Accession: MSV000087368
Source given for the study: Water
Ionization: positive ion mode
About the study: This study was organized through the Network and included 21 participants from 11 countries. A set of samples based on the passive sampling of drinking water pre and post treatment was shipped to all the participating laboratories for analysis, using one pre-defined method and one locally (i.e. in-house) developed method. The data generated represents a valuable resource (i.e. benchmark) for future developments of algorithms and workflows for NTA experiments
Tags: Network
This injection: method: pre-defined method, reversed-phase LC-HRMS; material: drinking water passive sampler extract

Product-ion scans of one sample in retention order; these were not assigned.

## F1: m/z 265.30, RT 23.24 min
55.0526  5 / 57.0695  20 / 67.0533  2 / 69.0661  3 / 69.0696  3 / 71.0837  6 / 71.0861  6 / 74.0565  3 / 74.0590  3 / 74.0626  2 / 81.0659  3 / 81.0697  3 / 83.0829  3 / 83.0855  3 / 85.1001  2 / 88.0744  13 / 91.0529  2 / 93.0678  3 / 95.0816  3 / 97.0975  4 / 102.0887  8 / 109.1014  2 / 116.1019  2 / 116.1049  4 / 116.1094  2 / 119.0824  2 / 121.0992  2 / 158.1506  3 / 158.1541  3 / 241.0644  2 / 256.2640  100 / 256.2910  2 / 257.2582  10 / 257.2628  13 / 257.2672  21 / 257.2718  10

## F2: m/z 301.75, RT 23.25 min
55.0536  6 / 57.0685  7 / 67.0510  4 / 67.0533  4 / 69.0672  4 / 69.0707  4 / 81.0672  4 / 81.0697  4 / 91.0502  5 / 91.0542  5 / 95.0816  4 / 95.0843  4 / 95.0871  3 / 107.0829  3 / 109.0633  4 / 109.0985  5 / 109.1043  4 / 121.1008  4 / 123.1143  3 / 133.1002  4 / 135.0426  55 / 146.0698  5 / 147.0402  5 / 154.1232  4 / 161.0965  100 / 164.9194  5 / 164.9267  4 / 177.0492  8 / 177.0530  9 / 177.0567  9 / 177.0605  4 / 184.8859  3 / 186.9109  4 / 186.9148  4 / 212.2371  4 / 281.0501  3

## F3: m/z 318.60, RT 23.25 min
57.0685  16 / 57.0706  9 / 60.0797  11 / 71.0837  5 / 81.0684  5 / 109.0970  5 / 135.0426  60 / 136.0444  6 / 146.0698  6 / 153.0689  6 / 161.0947  100 / 162.0959  11 / 162.0994  12 / 177.0548  7 / 177.0586  5 / 311.1634  31 / 311.1684  23 / 311.2922  5 / 311.2997  7 / 312.1622  8 / 312.1696  8 / 312.1746  8 / 312.3210  13 / 312.3333  18 / 312.3383  14 / 312.3557  58 / 312.3606  71 / 312.3656  70 / 313.2693  5 / 313.2743  5 / 313.3265  5 / 313.3315  6 / 313.3489  6 / 313.3588  15 / 313.3663  23 / 313.3787  6

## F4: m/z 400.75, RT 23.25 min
57.0685  10 / 81.0684  9 / 89.0573  38 / 95.0816  14 / 109.0985  9 / 133.0824  16 / 133.0856  18 / 133.0888  12 / 164.9158  27 / 164.9194  19 / 164.9249  13 / 180.8916  12 / 184.8859  18 / 283.2620  34 / 283.2691  28 / 311.2897  30 / 311.2972  27 / 327.0764  100 / 327.0866  46 / 328.0699  9 / 328.0800  23 / 328.0927  13 / 369.1206  40 / 369.1288  46 / 370.1300  12 / 370.1354  9 / 385.2324  10 / 385.2848  9 / 385.2930  10 / 387.2657  9 / 388.3937  9 / 399.1714  10 / 399.1770  11 / 399.1826  13

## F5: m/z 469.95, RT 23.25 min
89.0573  20 / 133.0840  25 / 164.9212  47 / 180.8916  18 / 184.8878  15 / 339.3246  14 / 441.2971  13 / 443.1983  28 / 443.2190  21 / 443.3195  29 / 443.3313  37 / 444.3398  13 / 445.2872  16 / 447.3454  17 / 455.3171  100 / 456.3242  35 / 457.3143  22 / 459.1774  47 / 460.1887  14

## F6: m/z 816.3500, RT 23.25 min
89.0573  19 / 133.0840  38 / 177.1090  21 / 283.2620  18 / 649.4286  100 / 650.4415  45 / 651.4229  17 / 672.5298  25 / 677.4791  39 / 679.4316  22 / 693.4520  42 / 694.4652  27 / 716.5422  20 / 716.5573  21 / 717.5609  17 / 721.5186  45 / 722.5144  17 / 737.4809  35 / 737.5038  27 / 738.5144  21

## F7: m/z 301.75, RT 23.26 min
55.0525  3 / 55.0546  4 / 57.0695  7 / 58.0632  7 / 67.0521  3 / 69.0660  3 / 69.0683  4 / 81.0683  4 / 83.0854  3 / 91.0514  10 / 91.0541  5 / 105.0659  4 / 107.0857  4 / 109.0983  4 / 109.1027  4 / 118.0734  3 / 119.0823  3 / 121.1006  4 / 133.0984  3 / 135.0408  65 / 135.1158  3 / 146.0679  5 / 146.0730  4 / 147.0417  5 / 161.0927  100 / 161.0963  89 / 161.1034  24 / 164.9192  6 / 164.9228  4 / 177.0490  8 / 177.0527  8 / 177.0565  9 / 177.0621  4 / 186.9107  3 / 212.2369  4 / 297.2107  4

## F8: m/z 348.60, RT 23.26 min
57.0684  34 / 69.0683  17 / 73.0451  23 / 73.0475  25 / 81.0709  16 / 89.0598  17 / 109.0983  21 / 153.0652  20 / 164.9156  23 / 164.9210  26 / 184.8895  16 / 192.0954  17 / 192.0993  21 / 192.1032  20 / 203.0496  32 / 210.1092  100 / 210.1173  38 / 211.1135  18 / 215.0211  17 / 324.3271  19 / 326.9567  20 / 326.9643  36 / 326.9694  26 / 327.0684  58 / 327.0760  80 / 327.0811  96 / 327.0938  26 / 327.9677  16 / 328.0745  20 / 328.0847  23 / 328.9600  19 / 332.3371  20 / 336.2487  20 / 338.3396  19 / 340.3878  17 / 343.2115  20

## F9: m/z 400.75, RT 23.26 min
81.0671  14 / 89.0572  59 / 89.0598  67 / 89.0651  21 / 109.0983  12 / 133.0838  38 / 164.9156  26 / 164.9192  34 / 164.9246  18 / 177.1125  17 / 180.8970  19 / 184.8876  24 / 283.2522  13 / 283.2569  32 / 283.2616  32 / 283.2664  43 / 283.2734  17 / 284.2619  14 / 311.2844  14 / 311.2918  34 / 311.2992  31 / 311.3116  15 / 327.0785  100 / 327.0887  45 / 328.0745  15 / 328.0821  28 / 369.1255  42 / 369.1310  53 / 369.1364  21 / 385.2264  12 / 385.2980  15 / 388.3932  14 / 393.2943  19 / 393.3055  15 / 399.1793  19 / 399.1849  14

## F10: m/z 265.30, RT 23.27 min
55.0525  6 / 57.0684  24 / 67.0521  3 / 69.0671  4 / 71.0470  3 / 71.0825  4 / 71.0848  6 / 74.0564  4 / 74.0589  6 / 81.0658  3 / 81.0683  4 / 83.0828  4 / 83.0854  4 / 88.0729  11 / 91.0527  4 / 95.0856  3 / 102.0886  11 / 102.0914  8 / 102.0943  5 / 109.0983  3 / 111.0779  3 / 116.1047  4 / 116.1093  3 / 119.0823  3 / 130.1207  3 / 158.1504  3 / 158.1539  3 / 213.0352  3 / 241.0685  3 / 256.2614  91 / 256.2659  100 / 256.2906  7 / 257.2624  16 / 257.2692  16 / 257.2759  8 / 258.2699  3

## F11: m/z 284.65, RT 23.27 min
55.0536  62 / 57.0695  80 / 60.0775  31 / 67.0532  42 / 69.0683  94 / 71.0825  44 / 81.0671  44 / 83.0841  49 / 89.0572  65 / 95.0801  38 / 95.0856  60 / 97.0974  33 / 107.0828  35 / 109.0969  47 / 114.0897  40 / 164.9174  39 / 201.0422  100 / 250.9631  56 / 266.9988  63 / 279.0952  66 / 282.2796  64

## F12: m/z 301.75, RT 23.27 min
55.0515  4 / 57.0673  7 / 57.0695  5 / 58.0643  3 / 67.0521  5 / 67.0555  3 / 69.0683  6 / 71.0884  3 / 81.0671  4 / 81.0709  4 / 91.0487  4 / 91.0541  10 / 93.0704  4 / 95.0842  4 / 105.0328  3 / 105.0688  4 / 107.0843  4 / 109.1013  4 / 119.0838  4 / 135.0408  49 / 143.0887  3 / 145.1008  3 / 146.0679  4 / 146.0713  4 / 147.0400  4 / 161.0945  100 / 164.9156  4 / 164.9192  7 / 164.9264  4 / 164.9300  3 / 177.0509  9 / 177.0565  11 / 183.1185  3 / 203.1036  3 / 212.2369  4 / 255.1031  5

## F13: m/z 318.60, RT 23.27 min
57.0673  12 / 60.0786  8 / 60.0807  6 / 77.0371  5 / 83.0841  4 / 89.0572  5 / 95.0856  4 / 135.0424  53 / 136.0443  5 / 146.0696  6 / 152.0613  4 / 161.0945  100 / 162.0974  12 / 162.1046  5 / 164.9192  6 / 164.9228  5 / 177.0509  6 / 177.0546  8 / 215.0232  5 / 311.1655  27 / 311.2943  6 / 311.2992  6 / 312.1618  8 / 312.1667  7 / 312.3032  5 / 312.3181  12 / 312.3280  15 / 312.3329  16 / 312.3404  16 / 312.3578  69 / 312.3652  69 / 313.3311  6 / 313.3360  6 / 313.3659  21 / 313.3708  14 / 313.3758  10

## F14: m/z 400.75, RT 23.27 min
89.0572  24 / 89.0598  30 / 91.0527  11 / 133.0838  16 / 164.9210  32 / 180.8914  15 / 180.8951  12 / 180.8989  13 / 184.8838  15 / 184.8876  16 / 200.8671  11 / 283.2498  12 / 283.2592  29 / 283.2640  43 / 283.2734  18 / 311.2893  34 / 311.3017  24 / 312.3032  12 / 327.0735  100 / 327.0811  98 / 327.0963  13 / 328.0771  18 / 328.0847  26 / 328.0898  12 / 369.1094  17 / 369.1202  37 / 369.1283  39 / 370.1295  16 / 370.1377  15 / 383.3056  12 / 385.2319  15 / 385.2898  12 / 388.3932  31 / 388.4015  14 / 399.1793  19 / 399.1905  13

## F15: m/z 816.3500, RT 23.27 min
89.0598  43 / 133.0822  100 / 177.1107  35 / 221.1324  15 / 459.2821  56 / 503.3015  28 / 649.4314  48 / 650.4335  31 / 658.5175  15 / 672.5289  95 / 673.5341  37 / 677.4745  31 / 693.4584  25 / 694.4458  15 / 716.5638  62 / 717.5524  28 / 717.5712  23 / 721.5139  20 / 721.5402  15 / 737.4914  17

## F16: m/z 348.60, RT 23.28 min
57.0652  13 / 57.0684  24 / 69.0683  17 / 73.0439  15 / 81.0670  13 / 81.0696  21 / 83.0828  13 / 83.0866  14 / 89.0585  26 / 91.0514  15 / 133.0822  13 / 164.9174  25 / 164.9210  34 / 164.9246  19 / 184.8894  14 / 192.0973  19 / 203.0495  18 / 203.0535  14 / 210.1071  100 / 210.1172  29 / 211.1135  14 / 215.0273  15 / 326.9591  31 / 326.9642  36 / 326.9693  26 / 327.0784  99 / 327.9677  21 / 327.9753  16 / 328.0719  29 / 328.0821  35 / 328.9599  16 / 331.2068  13 / 332.3319  17 / 338.3421  16 / 340.3954  18 / 341.2688  15

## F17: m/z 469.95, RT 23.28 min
57.0684  19 / 71.0824  30 / 89.0585  100 / 133.0822  63 / 149.0212  18 / 164.9210  36 / 177.1125  23 / 184.8856  20 / 239.1455  24 / 283.1718  41 / 443.2006  23 / 443.3365  72 / 444.3332  18 / 455.3194  84 / 456.2994  26 / 456.3174  27 / 457.3196  19 / 457.3316  18 / 459.1827  40 / 459.1948  24

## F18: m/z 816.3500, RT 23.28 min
133.0822  33 / 649.4384  100 / 650.4261  43 / 650.4441  34 / 651.4075  24 / 651.4505  26 / 672.5324  25 / 677.4817  67 / 678.4722  32 / 678.4905  29 / 679.4013  24 / 693.4472  86 / 693.4620  63 / 694.4567  35 / 695.4781  33 / 721.4986  49 / 721.5137  48 / 722.5095  32 / 737.4760  56 / 738.4827  21

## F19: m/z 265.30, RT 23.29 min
55.0515  4 / 55.0535  4 / 57.0684  21 / 69.0683  5 / 69.0718  2 / 71.0836  5 / 71.0860  4 / 74.0564  3 / 74.0588  4 / 81.0670  2 / 83.0853  2 / 88.0742  13 / 95.0828  4 / 95.0855  3 / 97.1015  2 / 102.0886  8 / 102.0914  8 / 105.0702  2 / 107.0828  2 / 109.0983  2 / 116.1017  2 / 116.1062  4 / 121.0991  2 / 158.1486  2 / 158.1521  3 / 241.0662  2 / 255.1749  3 / 256.2636  100 / 256.2838  4 / 256.2883  3 / 256.3018  2 / 257.2646  11 / 257.2691  14 / 257.2736  8 / 258.2698  3 / 258.2766  2

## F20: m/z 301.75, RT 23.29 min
55.0525  6 / 55.0556  4 / 57.0673  7 / 57.0694  7 / 67.0532  5 / 69.0671  6 / 71.0836  4 / 91.0514  6 / 91.0541  4 / 91.0567  6 / 95.0869  4 / 105.0314  4 / 105.0716  4 / 109.0954  4 / 109.0998  7 / 121.0991  4 / 133.1016  4 / 135.0407  53 / 146.0696  4 / 161.0945  100 / 164.9138  4 / 164.9192  5 / 177.0434  5 / 177.0508  8 / 177.0546  9 / 177.0583  5 / 177.0620  4 / 186.9087  6 / 203.1095  8 / 210.1071  6 / 210.1111  4 / 212.2348  4 / 212.2388  5 / 255.0986  4 / 281.0521  4 / 298.3055  4

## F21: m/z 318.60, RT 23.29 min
57.0684  10 / 60.0818  6 / 67.0532  5 / 71.0824  5 / 77.0359  5 / 85.1000  5 / 89.0585  9 / 95.0842  5 / 109.0983  6 / 135.0440  52 / 146.0696  6 / 161.0945  100 / 162.0974  15 / 177.0527  8 / 215.0273  4 / 232.0737  7 / 251.0498  5 / 311.1630  27 / 311.2917  8 / 312.1716  8 / 312.3378  36 / 312.3651  67 / 313.1595  5 / 313.3260  9 / 313.3683  24 / 314.3705  6

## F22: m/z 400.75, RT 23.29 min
89.0598  15 / 91.0527  11 / 133.0854  22 / 164.9174  18 / 177.1087  7 / 180.8913  9 / 184.8894  8 / 283.2663  33 / 296.3351  10 / 311.2942  24 / 327.0810  100 / 328.0795  22 / 369.1228  34 / 370.1187  8 / 388.3931  27 / 389.3925  9 / 399.1792  11

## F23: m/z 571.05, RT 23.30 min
89.0571  39 / 133.0854  100 / 164.9156  18 / 164.9210  33 / 177.1106  28 / 221.1365  16 / 371.2214  23 / 371.2295  31 / 415.2461  24 / 415.2576  36 / 415.2661  21 / 515.2635  18 / 531.2451  25 / 531.2516  21 / 531.2678  16 / 531.3810  16 / 531.3875  19 / 531.3939  17 / 531.4037  15 / 547.2244  17 / 547.2343  18 / 547.2868  15 / 547.3656  16 / 559.2664  15

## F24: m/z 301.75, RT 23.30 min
55.0525  5 / 57.0684  8 / 58.0653  4 / 67.0532  6 / 69.0671  5 / 71.0836  5 / 81.0696  4 / 81.0734  4 / 83.0828  4 / 91.0527  8 / 95.0842  6 / 105.0674  4 / 109.0969  6 / 109.0998  4 / 123.1188  4 / 135.0440  54 / 135.0522  16 / 146.0679  4 / 146.0713  4 / 147.0417  5 / 149.1292  4 / 161.0910  73 / 161.0945  100 / 164.9138  6 / 164.9174  6 / 164.9228  4 / 164.9264  4 / 177.0490  8 / 177.0583  6 / 184.8857  4 / 186.9107  4 / 186.9145  4 / 203.1036  4 / 210.1112  4 / 212.2328  5 / 212.2368  4

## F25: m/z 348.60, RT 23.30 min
57.0673  23 / 57.0695  14 / 69.0671  16 / 71.0848  13 / 73.0463  21 / 83.0841  23 / 89.0558  26 / 107.0843  17 / 109.0969  14 / 123.1141  14 / 133.0838  25 / 133.0870  16 / 164.9174  16 / 184.8876  15 / 185.0384  14 / 192.0974  27 / 203.0496  21 / 203.0556  19 / 210.1092  100 / 211.1095  17 / 215.0211  13 / 215.0253  14 / 233.0328  16 / 326.9592  35 / 326.9668  44 / 326.9719  25 / 327.0633  30 / 327.0734  79 / 327.0811  78 / 327.9626  14 / 328.0770  23 / 328.0923  15 / 331.2069  22 / 331.2120  14 / 338.3422  18 / 340.3955  14

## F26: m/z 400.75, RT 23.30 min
89.0558  14 / 89.0598  18 / 91.0527  7 / 95.0842  7 / 133.0838  10 / 164.9156  16 / 164.9192  16 / 180.8951  8 / 184.8857  7 / 184.8895  9 / 186.9145  6 / 283.2616  18 / 283.2711  13 / 296.3328  7 / 311.2819  10 / 311.2968  23 / 311.3017  13 / 311.3067  7 / 327.0582  7 / 327.0811  100 / 328.0720  15 / 328.0770  17 / 328.0847  24 / 369.1148  17 / 369.1229  27 / 369.1283  22 / 369.1390  11 / 370.1241  8 / 379.2160  8 / 385.2953  8 / 388.3932  21 / 388.4015  18 / 388.4098  12 / 389.3870  9 / 389.3925  9 / 399.1793  8

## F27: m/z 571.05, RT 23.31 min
89.0625  61 / 133.0854  100 / 164.9174  33 / 177.1144  45 / 371.2269  36 / 415.2577  46 / 531.2355  42 / 531.2614  30 / 531.3843  29 / 547.2410  26 / 547.3559  34

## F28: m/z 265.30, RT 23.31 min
55.0515  3 / 55.0536  4 / 57.0684  20 / 67.0509  2 / 69.0660  4 / 69.0683  4 / 71.0836  6 / 74.0576  4 / 81.0683  3 / 83.0854  3 / 88.0743  14 / 91.0514  3 / 95.0842  3 / 97.1002  3 / 102.0857  4 / 102.0886  7 / 107.0828  2 / 109.0969  2 / 109.1013  3 / 116.1047  3 / 116.1078  3 / 121.0960  2 / 121.0991  2 / 130.1191  3 / 145.0991  2 / 158.1504  3 / 158.1539  3 / 241.0641  3 / 241.0685  3 / 256.2547  21 / 256.2637  100 / 256.2951  2 / 257.2512  2 / 257.2646  16 / 257.2759  7 / 258.2676  2

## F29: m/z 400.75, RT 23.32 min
57.0684  8 / 89.0572  21 / 89.0611  12 / 91.0514  6 / 91.0541  5 / 133.0838  12 / 164.9192  13 / 180.8914  5 / 184.8876  7 / 200.8611  6 / 283.2522  5 / 283.2592  13 / 283.2640  14 / 283.2734  5 / 296.3304  7 / 296.3376  5 / 311.2893  12 / 311.2943  12 / 311.3017  11 / 312.3007  5 / 327.0785  100 / 328.0770  18 / 328.0847  13 / 328.0948  9 / 369.1229  24 / 370.1215  8 / 370.1295  8 / 385.2870  5 / 385.2980  7 / 388.3959  21 / 388.4015  14 / 388.4070  8 / 389.3898  5 / 389.4009  5 / 399.1793  8 / 399.1849  6

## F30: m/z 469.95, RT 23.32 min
89.0572  19 / 133.0838  39 / 164.9174  27 / 184.8876  21 / 443.2125  26 / 443.3336  44 / 444.3274  16 / 455.3165  100 / 456.3205  37 / 457.3077  17 / 457.3197  17 / 457.3347  17 / 459.1828  30 / 461.3030  17

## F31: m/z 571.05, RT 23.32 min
89.0598  61 / 133.0822  74 / 133.0854  100 / 133.0903  30 / 164.9210  22 / 177.1088  52 / 177.1125  35 / 221.1366  16 / 327.1928  17 / 327.2004  25 / 327.2080  24 / 371.2296  71 / 371.2431  18 / 415.2491  44 / 415.2548  42 / 415.2605  34 / 416.2538  17 / 515.2637  16 / 531.2420  18 / 531.2517  16 / 531.3843  20 / 531.3940  17 / 547.2114  24 / 547.2180  23

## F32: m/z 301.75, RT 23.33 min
55.0515  4 / 55.0546  3 / 57.0684  9 / 57.0705  10 / 58.0643  4 / 67.0509  3 / 67.0532  3 / 67.0555  3 / 69.0648  3 / 69.0672  4 / 69.0695  4 / 71.0848  4 / 81.0658  4 / 81.0683  3 / 83.0841  3 / 91.0514  7 / 95.0856  4 / 105.0688  4 / 107.0799  3 / 109.1013  4 / 119.0869  3 / 135.0424  42 / 146.0696  4 / 154.1195  3 / 161.0945  100 / 164.9193  4 / 164.9247  4 / 177.0490  6 / 177.0546  9 / 180.8933  3 / 184.8895  5 / 186.9145  4 / 203.1036  4 / 212.2389  4 / 281.0475  3 / 295.2391  3

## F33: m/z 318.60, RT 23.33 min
55.0525  5 / 57.0695  13 / 60.0797  13 / 69.0707  4 / 77.0347  4 / 81.0709  5 / 135.0408  55 / 136.0476  7 / 146.0696  5 / 153.0722  4 / 161.0945  100 / 162.1010  11 / 164.9174  4 / 177.0528  9 / 215.0232  5 / 311.1655  26 / 311.2943  6 / 312.1717  7 / 312.3255  33 / 312.3627  86 / 313.3336  13 / 313.3659  24 / 314.3408  5

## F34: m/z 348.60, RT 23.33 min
57.0673  16 / 57.0705  11 / 69.0683  14 / 89.0585  26 / 95.0801  15 / 133.0822  11 / 133.0871  19 / 142.9410  11 / 153.0670  14 / 153.0739  11 / 164.9156  12 / 164.9193  16 / 164.9229  16 / 180.8914  11 / 184.8895  14 / 185.0403  11 / 192.0974  22 / 192.1013  24 / 203.0516  16 / 203.0556  16 / 210.1071  77 / 210.1153  37 / 215.0232  11 / 233.1507  11 / 251.0455  13 / 326.9542  17 / 326.9669  29 / 327.0786  100 / 327.0836  72 / 327.9601  16 / 327.9677  13 / 328.0822  35 / 328.9396  11 / 328.9625  16 / 331.2044  14 / 331.2095  11

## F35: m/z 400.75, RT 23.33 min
57.0695  6 / 89.0558  7 / 89.0585  13 / 91.0501  5 / 91.0527  6 / 107.0828  5 / 133.0838  9 / 133.0871  5 / 164.9211  10 / 184.8876  8 / 283.2593  10 / 283.2640  13 / 283.2711  9 / 296.3256  9 / 296.3304  5 / 296.3401  5 / 311.2869  8 / 311.2943  13 / 311.3018  8 / 312.3007  5 / 327.0786  100 / 328.0669  6 / 328.0822  14 / 328.0872  13 / 329.0924  6 / 369.1202  27 / 370.1269  6 / 370.1323  7 / 385.2898  6 / 388.3822  6 / 388.3877  16 / 388.3988  20 / 389.3926  7 / 393.3000  5 / 399.1737  5 / 399.1821  6

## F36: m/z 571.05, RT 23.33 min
89.0585  40 / 133.0854  100 / 164.9211  13 / 177.1088  37 / 184.8857  13 / 371.2269  54 / 415.2520  34 / 531.2518  15 / 547.2344  18 / 547.3560  13

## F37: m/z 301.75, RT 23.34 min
55.0525  5 / 55.0546  5 / 57.0652  5 / 57.0684  10 / 58.0643  4 / 58.0664  4 / 69.0660  6 / 69.0695  12 / 71.0825  4 / 81.0683  6 / 83.0841  7 / 91.0501  8 / 97.0988  4 / 105.0328  5 / 105.0659  5 / 107.0450  4 / 107.0843  5 / 109.0969  6 / 121.1006  10 / 135.0408  62 / 135.1142  4 / 146.0730  5 / 147.0434  5 / 161.0945  100 / 164.9211  6 / 164.9265  5 / 177.0490  8 / 177.0546  8 / 177.0584  6 / 184.8838  9 / 185.1205  4 / 203.1076  4 / 212.2389  7 / 212.2430  5 / 255.1009  4 / 294.2390  4

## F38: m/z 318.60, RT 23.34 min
57.0684  13 / 60.0797  11 / 67.0532  4 / 77.0384  4 / 95.0815  4 / 105.0659  5 / 109.0998  4 / 135.0424  58 / 136.0476  7 / 146.0730  6 / 152.0613  6 / 153.0635  5 / 161.0963  100 / 162.0957  14 / 164.9138  4 / 177.0490  8 / 177.0602  5 / 215.0253  5 / 232.0759  6 / 251.0432  5 / 311.1631  28 / 311.2968  9 / 312.1643  9 / 312.3305  51 / 312.3578  86 / 313.3311  14 / 313.3634  26

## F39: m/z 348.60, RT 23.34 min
55.0536  12 / 57.0705  14 / 81.0683  12 / 83.0866  12 / 89.0585  20 / 109.1028  13 / 133.0822  15 / 133.0854  16 / 153.0670  12 / 164.9193  24 / 164.9229  12 / 180.8914  11 / 184.8819  16 / 184.8857  15 / 192.0954  19 / 192.0993  20 / 203.0476  13 / 203.0516  21 / 210.1092  72 / 211.1074  11 / 215.0232  15 / 215.0274  20 / 233.0371  17 / 324.3221  17 / 324.3272  13 / 324.3322  14 / 326.9618  31 / 326.9694  27 / 326.9745  16 / 327.0735  74 / 327.0786  100 / 327.9652  15 / 327.9703  21 / 328.0796  22 / 328.0898  18 / 328.9575  14

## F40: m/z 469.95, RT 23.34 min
89.0585  38 / 133.0822  35 / 149.0196  19 / 164.9229  42 / 180.8895  20 / 443.2066  33 / 443.3249  44 / 443.3514  20 / 444.3363  22 / 455.3166  100 / 456.3146  52 / 457.3107  20 / 457.3347  22 / 459.1769  54 / 459.1919  38 / 461.3031  26
